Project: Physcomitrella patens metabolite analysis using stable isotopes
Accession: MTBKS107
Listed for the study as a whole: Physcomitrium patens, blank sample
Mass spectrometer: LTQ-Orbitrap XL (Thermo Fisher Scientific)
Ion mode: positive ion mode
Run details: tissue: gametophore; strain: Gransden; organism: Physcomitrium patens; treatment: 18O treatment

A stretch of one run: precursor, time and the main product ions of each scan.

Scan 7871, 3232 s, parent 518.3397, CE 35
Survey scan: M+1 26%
#m/z,Relative intensity
487.207,1000
431.131,311
375.174,27

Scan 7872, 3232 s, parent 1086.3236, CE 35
#m/z,Relative intensity
324.979,1000
355.131,813
1036.412,739
371.027,728
503.010,657
428.885,586
340.964,550
777.577,516
914.751,297
895.663,207
1067.832,196
871.893,188
1068.574,187
898.435,180
807.273,174
1026.021,160
368.779,151
876.248,150
853.832,145
758.531,136
882.552,136
326.855,126
401.186,87
413.223,84
493.108,80
787.170,76
535.613,57
583.292,57

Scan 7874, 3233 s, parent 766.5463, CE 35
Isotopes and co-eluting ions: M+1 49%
#m/z,Relative intensity
587.483,1000
569.373,127
335.305,52
731.337,40
309.212,31

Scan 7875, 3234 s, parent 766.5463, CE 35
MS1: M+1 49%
#m/z,Relative intensity
588.489,1000
587.388,260
749.587,240
531.483,121
495.482,108
570.356,101
569.659,90
732.434,89
682.092,84
709.459,81
534.801,79
640.079,74
731.358,70
498.325,64
748.766,56
589.562,54
566.851,54
682.858,54
672.392,52
663.284,51
441.688,50
751.452,48
301.051,47
695.687,45
513.220,39
468.380,34
577.805,33
239.298,32

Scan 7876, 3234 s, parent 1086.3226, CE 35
#m/z,Relative intensity
355.114,1000
1037.507,675
1036.853,438
1015.358,315
325.295,289
428.816,287
430.051,283
370.927,270
372.034,234
415.142,214
986.063,185
1042.646,176
890.157,173
699.906,159
445.024,156
1067.897,146
340.978,143
341.819,131
899.832,128
1050.594,126
649.445,110
502.991,92
497.265,81
969.910,81
659.235,73
344.755,70
859.952,65
852.377,60

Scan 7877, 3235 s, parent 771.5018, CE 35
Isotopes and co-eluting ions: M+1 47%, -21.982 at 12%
#m/z,Relative intensity
493.309,1000
519.322,418
494.341,26

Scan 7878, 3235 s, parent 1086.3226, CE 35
#m/z,Relative intensity
355.117,1000
428.968,681
1036.376,587
445.004,585
503.011,328
340.939,273
533.232,224
327.101,191
629.805,181
647.366,173
325.218,148
1067.829,144
914.732,120
687.556,86
765.564,65
573.417,58
1068.528,32

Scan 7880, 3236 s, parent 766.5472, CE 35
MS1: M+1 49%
#m/z,Relative intensity
587.429,1000
569.517,125
335.316,53
731.361,33
309.253,29

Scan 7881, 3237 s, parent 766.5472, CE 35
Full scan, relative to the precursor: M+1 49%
#m/z,Relative intensity
588.552,1000
587.497,154
569.537,148
570.241,139
570.862,133
717.780,112
721.597,112
749.505,104
739.833,82
734.698,65
518.146,63
472.130,54
334.987,53
705.195,52
281.259,41
475.324,41
493.248,27
309.354,27
477.210,26
363.155,26
551.517,24
655.360,22
409.286,22
437.714,22
483.234,20
647.510,20
651.292,20

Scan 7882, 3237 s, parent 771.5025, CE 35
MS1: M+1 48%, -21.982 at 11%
#m/z,Relative intensity
493.338,1000
519.430,421
491.413,31
494.292,29

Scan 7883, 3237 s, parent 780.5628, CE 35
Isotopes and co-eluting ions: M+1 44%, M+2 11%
#m/z,Relative intensity
587.381,1000
569.339,267
335.314,194
309.242,83
495.430,44
475.374,43
337.323,41
311.323,36
333.096,35
503.465,24

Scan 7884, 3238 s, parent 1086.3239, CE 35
#m/z,Relative intensity
355.214,1000
445.009,922
428.943,844
370.969,709
1037.475,642
429.823,414
445.993,405
355.966,310
327.149,262
502.766,243
372.020,214
1042.647,200
1069.369,198
1058.561,185
687.328,163
341.062,159
1009.611,144
790.483,144
1029.548,137
328.100,108
503.786,104
1027.461,91
902.485,89
415.995,88
559.211,70
733.381,53
860.225,47
1051.663,40

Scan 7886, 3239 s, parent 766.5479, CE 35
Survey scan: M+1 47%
#m/z,Relative intensity
587.394,1000
569.446,138
335.283,61
731.316,40
309.243,27

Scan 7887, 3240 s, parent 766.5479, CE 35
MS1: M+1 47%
#m/z,Relative intensity
588.486,1000
749.482,144
732.371,131
587.396,113
655.640,110
717.751,98
570.485,90
264.984,68
707.411,63
739.342,57
633.464,52
297.218,50
492.537,47
660.911,47
736.597,37
441.281,37
594.904,32
465.453,32
511.323,30
750.188,30
670.056,30
652.520,26
517.002,26
448.180,24
309.056,23
463.816,21

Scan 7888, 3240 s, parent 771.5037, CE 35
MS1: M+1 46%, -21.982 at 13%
#m/z,Relative intensity
493.294,1000
519.264,505
491.361,110
521.421,40
494.403,30
520.404,28

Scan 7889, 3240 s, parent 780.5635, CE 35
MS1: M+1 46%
#m/z,Relative intensity
587.469,1000
569.488,332
335.342,193
309.336,97
495.487,69
337.353,57
311.282,37
333.290,37
233.090,28
475.398,28
477.324,28
731.231,26
307.174,25
503.383,23
551.432,20

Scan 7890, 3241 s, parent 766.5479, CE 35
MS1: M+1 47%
#m/z,Relative intensity
589.471,1000
588.602,678
587.142,313
705.245,289
719.279,249
690.257,172
604.586,162
718.390,156
649.197,148
336.014,142
750.127,124
723.375,124
596.591,123
464.716,120
683.575,105
593.275,97
315.131,95
439.164,80
566.816,79
321.302,73
710.299,69
625.680,63
477.323,62
265.051,62
297.764,57
717.291,55
580.539,53
557.777,51

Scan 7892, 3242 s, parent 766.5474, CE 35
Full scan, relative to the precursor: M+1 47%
#m/z,Relative intensity
587.392,1000
569.513,133
335.238,47
731.330,39
309.296,29

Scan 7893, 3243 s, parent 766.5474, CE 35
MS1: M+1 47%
#m/z,Relative intensity
588.448,1000
587.241,244
570.595,183
732.284,177
749.664,131
618.480,63
681.637,50
682.588,46
479.153,45
307.345,45
310.345,43
461.170,42
656.159,39
736.172,39
403.388,36
550.539,34
567.062,31
648.264,29
512.133,27
714.772,25
552.658,25
687.179,25
699.334,24
644.180,23
504.348,23
701.003,22
717.852,22
450.396,22

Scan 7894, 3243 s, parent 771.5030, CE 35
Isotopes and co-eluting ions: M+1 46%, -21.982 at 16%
#m/z,Relative intensity
493.359,1000
519.301,378
491.355,204
521.457,96
494.423,23
520.553,22

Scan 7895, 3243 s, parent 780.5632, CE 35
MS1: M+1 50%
#m/z,Relative intensity
587.519,1000
569.469,307
335.193,82
495.447,65
337.277,51
477.294,42
311.365,30
503.268,28
489.375,23
307.350,23
333.137,22
731.003,20

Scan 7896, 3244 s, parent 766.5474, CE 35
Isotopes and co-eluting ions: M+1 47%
#m/z,Relative intensity
589.576,1000
557.479,423
587.481,411
588.959,373
588.340,311
717.861,301
733.112,290
336.164,213
708.494,206
521.503,198
569.157,190
683.334,170
437.859,167
607.550,166
555.152,150
631.320,145
696.355,137
715.436,134
666.504,129
656.552,128
483.385,125
638.454,123
347.364,120
737.157,116
653.418,107
495.486,105
674.876,102
260.258,101

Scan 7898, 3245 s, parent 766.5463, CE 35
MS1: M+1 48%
#m/z,Relative intensity
587.375,1000
569.430,131
731.230,45
335.297,41
309.330,27

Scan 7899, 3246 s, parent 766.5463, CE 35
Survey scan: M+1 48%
#m/z,Relative intensity
588.311,1000
570.482,157
749.766,142
732.515,112
736.026,57
531.412,55
577.449,53
551.502,51
335.324,50
433.023,48
507.087,47
578.885,42
490.171,41
589.038,40
544.378,36
283.305,34
517.714,34
234.906,34
496.257,29
493.565,29
361.054,28
697.889,27
465.984,26
450.483,25
372.284,25
504.377,25
696.636,24
411.665,23

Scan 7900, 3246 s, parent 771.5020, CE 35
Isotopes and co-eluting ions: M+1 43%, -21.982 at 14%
#m/z,Relative intensity
493.373,1000
491.265,450
519.216,410
521.328,219
494.396,33

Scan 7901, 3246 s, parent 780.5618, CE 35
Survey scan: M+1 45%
#m/z,Relative intensity
587.465,1000
569.448,319
335.266,101
337.332,73
309.359,72
477.481,48
307.274,47
495.265,45
475.390,24
513.426,21

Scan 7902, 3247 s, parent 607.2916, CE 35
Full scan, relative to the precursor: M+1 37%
#m/z,Relative intensity
547.305,1000
548.301,120
575.284,40

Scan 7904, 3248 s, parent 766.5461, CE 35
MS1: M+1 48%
#m/z,Relative intensity
587.437,1000
569.502,131
731.202,46
335.319,36
337.242,26

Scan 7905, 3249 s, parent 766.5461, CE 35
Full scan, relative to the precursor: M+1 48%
#m/z,Relative intensity
588.455,1000
587.699,220
732.563,209
721.098,89
749.435,87
570.532,86
676.217,65
336.059,64
575.403,63
655.536,59
462.144,51
696.434,48
537.307,44
365.274,42
747.303,39
735.646,38
736.434,36
641.469,30
699.639,30
415.366,29
672.605,29
603.487,26
723.250,24
606.522,24
496.515,22
750.298,22
384.408,21
431.712,21

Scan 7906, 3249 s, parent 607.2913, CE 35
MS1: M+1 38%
#m/z,Relative intensity
547.314,1000
548.302,112
575.352,39
579.377,27

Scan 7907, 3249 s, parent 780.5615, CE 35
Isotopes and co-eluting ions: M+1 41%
#m/z,Relative intensity
587.374,1000
569.404,271
495.450,87
337.317,66
307.375,60
335.284,56
309.241,41
489.343,40
587.997,29
477.450,24
731.428,23
475.446,21

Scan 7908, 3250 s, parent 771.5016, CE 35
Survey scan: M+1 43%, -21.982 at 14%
#m/z,Relative intensity
491.250,1000
493.415,878
519.310,355
521.431,350
492.303,72
494.438,20

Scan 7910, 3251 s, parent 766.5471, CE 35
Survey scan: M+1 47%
#m/z,Relative intensity
587.393,1000
569.483,130
731.281,53
337.249,30

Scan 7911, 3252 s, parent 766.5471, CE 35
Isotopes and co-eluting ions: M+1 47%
#m/z,Relative intensity
588.558,1000
587.659,450
570.498,225
597.312,71
731.872,68
476.505,60
749.924,49
672.105,49
487.559,47
651.843,43
458.524,42
444.089,39
257.308,37
680.903,35
348.194,32
509.373,30
591.522,28
265.062,27
563.245,24
669.599,23
459.333,20

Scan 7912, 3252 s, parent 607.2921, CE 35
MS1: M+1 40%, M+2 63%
#m/z,Relative intensity
547.330,1000
548.475,80
575.262,37
579.338,26

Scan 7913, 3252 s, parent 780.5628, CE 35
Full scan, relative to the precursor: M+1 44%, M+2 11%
#m/z,Relative intensity
587.452,1000
569.419,346
337.271,132
307.208,118
335.348,68
495.416,54
309.318,47
731.096,36
491.308,25

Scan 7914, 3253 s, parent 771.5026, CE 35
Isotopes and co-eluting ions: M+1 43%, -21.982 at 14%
#m/z,Relative intensity
491.290,1000
521.383,469
493.318,421
519.341,152
492.353,60

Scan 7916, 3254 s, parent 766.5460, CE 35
#m/z,Relative intensity
587.387,1000
569.443,142
337.237,48
731.252,32
307.233,23

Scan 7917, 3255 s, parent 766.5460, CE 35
#m/z,Relative intensity
588.424,1000
570.585,302
587.730,271
748.913,132
731.856,130
307.189,112
749.914,90
496.504,81
672.073,72
653.343,72
675.102,71
678.431,70
695.984,68
308.200,61
685.592,53
405.480,49
309.073,44
419.415,44
556.715,43
738.044,43
747.350,41
655.361,40
688.789,39
257.190,34
704.341,32
668.416,30
723.244,30
447.477,29

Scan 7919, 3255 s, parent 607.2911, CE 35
#m/z,Relative intensity
547.315,1000
548.366,72
575.319,27

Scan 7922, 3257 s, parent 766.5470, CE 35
#m/z,Relative intensity
587.404,1000
569.531,155
337.262,46
731.340,45

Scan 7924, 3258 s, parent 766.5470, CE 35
#m/z,Relative intensity
588.661,1000
588.054,678
749.457,629
574.412,311
587.453,261
462.514,224
733.652,212
655.472,197
677.294,197
337.327,185
703.980,158
308.782,148
453.689,130
641.237,126
570.441,120
435.207,118
731.451,102
422.231,100
700.532,95
518.700,91
418.112,88
699.203,87
748.020,85
283.234,82
671.616,73
601.637,68
371.200,65
573.740,64

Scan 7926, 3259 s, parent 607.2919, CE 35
#m/z,Relative intensity
547.346,1000
548.282,99
575.281,38
579.382,25

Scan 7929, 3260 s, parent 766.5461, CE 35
#m/z,Relative intensity
587.517,1000
569.489,192
337.257,168
730.769,95
731.603,74
735.125,70
699.300,55
717.184,54
233.006,49
459.251,48
489.413,45
555.286,39
335.404,36
517.496,35
642.993,28
495.396,27
750.483,27
471.201,26
573.117,25
749.344,23
436.758,23
623.810,22

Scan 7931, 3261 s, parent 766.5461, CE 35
#m/z,Relative intensity
588.402,1000
587.517,434
731.431,328
749.476,280
748.683,264
423.291,246
308.322,226
732.654,224
387.412,216
750.393,206
556.500,204
337.378,166
586.522,155
459.339,142
585.547,121
420.161,120
570.605,119
478.159,118
520.451,118
525.410,117
696.258,113
619.528,111
748.069,105
368.171,90
395.197,77
644.353,68
690.732,67
309.369,64

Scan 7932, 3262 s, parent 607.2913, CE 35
#m/z,Relative intensity
547.296,1000
548.317,101
575.267,38
579.382,24

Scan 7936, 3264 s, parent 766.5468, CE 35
#m/z,Relative intensity
587.303,1000
569.539,233
319.169,152
731.263,137
749.405,128
337.327,122
653.630,95
573.240,93
335.218,84
375.228,81
625.317,80
523.471,79
623.117,78
555.443,74
503.564,65
443.230,51
571.876,51
481.308,48
646.638,47
608.193,46
648.834,44
489.486,39
475.271,35
361.382,34
508.213,32
521.485,31
634.132,29
401.185,29

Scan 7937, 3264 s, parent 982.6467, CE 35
#m/z,Relative intensity
727.317,1000
346.201,890
915.101,828
884.509,640
641.435,625
919.267,624
696.357,431
808.748,419
535.655,366
425.072,350
763.443,341
460.330,334
949.065,239
729.008,227
963.079,221
371.129,210
337.320,193
583.527,193
564.878,175
661.289,163
734.881,148
685.220,136
577.004,122
373.401,100
896.367,98
841.183,78

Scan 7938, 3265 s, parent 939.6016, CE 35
#m/z,Relative intensity
659.445,1000
683.415,362
777.517,77
660.415,60
497.449,48
521.423,28
684.364,24
405.205,22

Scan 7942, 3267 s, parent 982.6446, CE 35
#m/z,Relative intensity
641.310,1000
685.499,688
933.290,574
819.639,531
381.152,526
585.896,478
961.658,382
663.307,340
806.595,328
928.173,314
687.602,302
666.750,289
813.729,285
499.266,255
922.809,232
337.359,200
636.718,192
428.849,167
671.869,157
963.689,136
561.292,135
355.355,128

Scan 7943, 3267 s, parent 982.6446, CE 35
#m/z,Relative intensity
589.623,1000
843.714,879
656.772,748
871.022,541
909.661,512
540.987,497
943.151,485
624.755,474
768.596,462
549.340,431
477.445,388
531.365,257
574.836,220
913.578,200
485.332,149
365.331,140
855.154,140
952.221,139
629.811,119
655.379,119
947.448,109
786.123,89
